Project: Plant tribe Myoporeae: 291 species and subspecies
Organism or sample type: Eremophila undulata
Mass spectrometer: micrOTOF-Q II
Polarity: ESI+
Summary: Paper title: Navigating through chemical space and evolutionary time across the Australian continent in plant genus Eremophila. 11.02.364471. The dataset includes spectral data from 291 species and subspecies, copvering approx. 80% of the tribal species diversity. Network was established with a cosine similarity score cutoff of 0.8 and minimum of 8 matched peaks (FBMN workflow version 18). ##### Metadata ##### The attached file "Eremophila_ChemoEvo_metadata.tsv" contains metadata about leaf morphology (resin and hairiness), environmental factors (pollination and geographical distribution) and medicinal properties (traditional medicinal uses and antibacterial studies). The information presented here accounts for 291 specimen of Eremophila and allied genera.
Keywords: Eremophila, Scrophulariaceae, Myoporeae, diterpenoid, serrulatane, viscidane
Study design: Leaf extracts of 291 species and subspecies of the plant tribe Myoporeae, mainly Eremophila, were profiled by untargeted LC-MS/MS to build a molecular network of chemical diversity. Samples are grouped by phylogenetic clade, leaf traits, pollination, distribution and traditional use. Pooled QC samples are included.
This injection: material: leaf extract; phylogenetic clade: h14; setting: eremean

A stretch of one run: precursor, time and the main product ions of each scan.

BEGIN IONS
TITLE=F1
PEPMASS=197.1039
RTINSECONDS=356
79.056 15
81.069 14
91.054 44
93.073 43
105.070 61
107.085 76
133.102 100
135.118 12
161.100 16
179.105 13
END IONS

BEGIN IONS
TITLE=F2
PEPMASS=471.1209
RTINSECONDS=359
71.049 29
85.028 36
97.030 5
129.055 17
147.066 7
163.040 100
164.041 8
181.047 3
309.093 3
325.089 16
END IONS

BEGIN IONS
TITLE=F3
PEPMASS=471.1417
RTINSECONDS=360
71.049 25
85.028 41
86.030 3
129.055 20
147.066 5
163.039 100
164.043 9
181.049 3
325.090 12
326.092 3
END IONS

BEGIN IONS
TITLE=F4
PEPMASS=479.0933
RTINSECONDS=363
135.043 3
163.040 100
164.044 9
307.077 3
317.068 78
318.069 17
318.121 5
319.064 3
325.089 21
326.095 6
END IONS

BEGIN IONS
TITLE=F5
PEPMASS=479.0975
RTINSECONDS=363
137.062 2
163.039 83
164.045 7
317.065 100
318.070 16
319.067 4
325.094 23
326.099 5
END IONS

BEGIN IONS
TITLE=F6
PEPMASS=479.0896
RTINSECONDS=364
97.027 2
163.039 76
164.040 8
179.067 3
181.051 3
317.065 100
318.068 20
318.126 5
325.097 18
326.087 4
END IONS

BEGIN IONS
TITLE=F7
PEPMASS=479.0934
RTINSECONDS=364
97.025 2
163.039 62
164.042 7
181.065 3
263.079 2
317.068 100
318.068 16
319.072 2
325.092 15
326.096 4
END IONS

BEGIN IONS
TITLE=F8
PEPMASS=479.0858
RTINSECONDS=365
145.044 3
163.039 65
164.048 5
181.048 3
287.057 3
317.066 100
318.069 18
319.071 3
325.097 18
326.093 4
END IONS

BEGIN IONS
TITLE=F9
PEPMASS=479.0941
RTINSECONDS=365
97.026 3
163.040 61
164.042 7
181.053 3
287.045 2
317.067 100
318.069 18
319.069 3
325.093 20
326.079 3
END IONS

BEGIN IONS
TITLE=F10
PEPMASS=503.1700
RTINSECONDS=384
85.028 25
137.060 100
145.049 12
161.060 13
175.077 43
279.104 19
291.106 14
311.124 32
312.133 11
323.132 31
END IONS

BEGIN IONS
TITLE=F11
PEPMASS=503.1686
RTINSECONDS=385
85.029 21
137.060 100
161.059 26
175.078 48
187.075 19
199.082 22
279.110 15
291.098 19
311.128 36
323.129 20
END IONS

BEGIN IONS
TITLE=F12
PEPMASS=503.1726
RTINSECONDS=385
85.027 17
137.060 100
163.078 17
175.076 39
187.076 13
279.098 20
291.104 14
311.130 32
312.131 13
323.125 23
END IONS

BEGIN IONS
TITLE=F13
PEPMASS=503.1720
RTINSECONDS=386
85.028 30
97.027 14
137.060 100
161.061 19
175.074 56
279.101 24
291.103 16
311.127 41
312.126 15
323.130 32
END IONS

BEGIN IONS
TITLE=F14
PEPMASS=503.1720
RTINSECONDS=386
85.028 28
137.061 100
161.063 18
163.078 12
175.076 61
199.076 16
279.105 19
291.102 25
311.129 34
323.131 37
END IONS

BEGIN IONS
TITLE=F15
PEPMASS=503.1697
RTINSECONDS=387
85.030 13
137.060 100
161.065 14
163.075 16
175.075 51
199.077 12
279.100 21
291.103 14
311.129 34
323.133 29
END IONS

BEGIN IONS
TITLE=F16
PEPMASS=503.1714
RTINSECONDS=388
85.030 14
137.060 100
138.063 10
163.075 14
175.076 39
199.071 11
279.101 19
291.101 18
311.130 37
323.129 30
END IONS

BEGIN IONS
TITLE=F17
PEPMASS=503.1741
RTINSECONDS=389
85.027 25
137.060 100
161.060 12
163.074 16
175.075 59
199.076 14
279.102 19
291.101 21
311.126 53
323.126 30
END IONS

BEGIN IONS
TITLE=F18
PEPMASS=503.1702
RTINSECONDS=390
85.028 16
137.060 100
161.061 20
163.074 10
175.075 44
199.075 12
279.103 13
291.104 18
311.128 35
323.125 24
END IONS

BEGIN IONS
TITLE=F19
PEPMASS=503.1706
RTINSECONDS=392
85.028 15
137.060 100
161.061 19
163.079 11
175.077 54
199.073 11
279.099 15
291.106 15
311.126 42
323.127 22
END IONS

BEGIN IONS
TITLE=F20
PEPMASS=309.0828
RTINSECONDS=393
97.033 5
119.048 16
135.041 7
147.047 100
147.123 5
148.049 5
251.110 5
281.088 12
END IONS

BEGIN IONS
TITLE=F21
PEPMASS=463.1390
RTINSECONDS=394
122.087 5
147.041 40
163.038 100
164.045 12
287.052 22
287.118 6
288.055 7
307.087 8
309.104 10
325.099 10
END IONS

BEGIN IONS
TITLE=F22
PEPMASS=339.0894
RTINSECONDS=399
85.026 5
97.032 6
104.058 6
117.033 10
137.092 4
145.030 27
146.030 4
177.055 100
178.059 14
179.061 4
END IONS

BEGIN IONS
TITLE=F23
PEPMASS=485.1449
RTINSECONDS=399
71.050 12
85.028 38
127.039 6
129.053 26
147.061 6
147.098 4
177.055 100
178.057 11
339.112 15
END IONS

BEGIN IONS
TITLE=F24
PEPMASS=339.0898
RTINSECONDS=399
85.025 4
97.031 5
117.035 6
137.057 3
138.068 3
145.026 40
146.032 3
149.062 3
177.057 100
178.058 12
END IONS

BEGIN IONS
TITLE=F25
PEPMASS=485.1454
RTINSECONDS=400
71.050 35
75.061 8
85.029 50
129.057 30
145.028 12
147.063 7
177.056 100
178.060 12
195.068 7
339.112 17
END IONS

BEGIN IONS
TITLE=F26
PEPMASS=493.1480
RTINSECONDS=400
177.056 100
178.060 10
231.105 8
243.100 11
257.116 31
258.121 6
313.183 20
314.182 10
339.110 26
340.102 6
END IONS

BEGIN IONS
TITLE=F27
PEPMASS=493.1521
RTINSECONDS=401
97.028 6
177.056 100
178.062 9
243.099 13
257.116 26
313.177 37
314.189 9
331.188 5
339.105 28
339.179 6
END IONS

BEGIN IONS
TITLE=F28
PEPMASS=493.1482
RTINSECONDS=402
177.055 100
178.056 14
195.066 8
243.105 13
257.122 21
313.180 26
314.186 8
331.182 6
339.111 25
340.107 6
END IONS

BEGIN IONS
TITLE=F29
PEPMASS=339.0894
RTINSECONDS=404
69.033 3
85.028 4
97.031 4
117.035 4
145.030 22
146.030 2
149.063 3
177.055 100
178.059 10
END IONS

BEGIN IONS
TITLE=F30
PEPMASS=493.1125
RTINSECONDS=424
97.043 3
128.041 3
177.055 25
195.075 3
321.097 3
331.080 100
332.083 16
334.976 3
339.106 7
340.113 5
END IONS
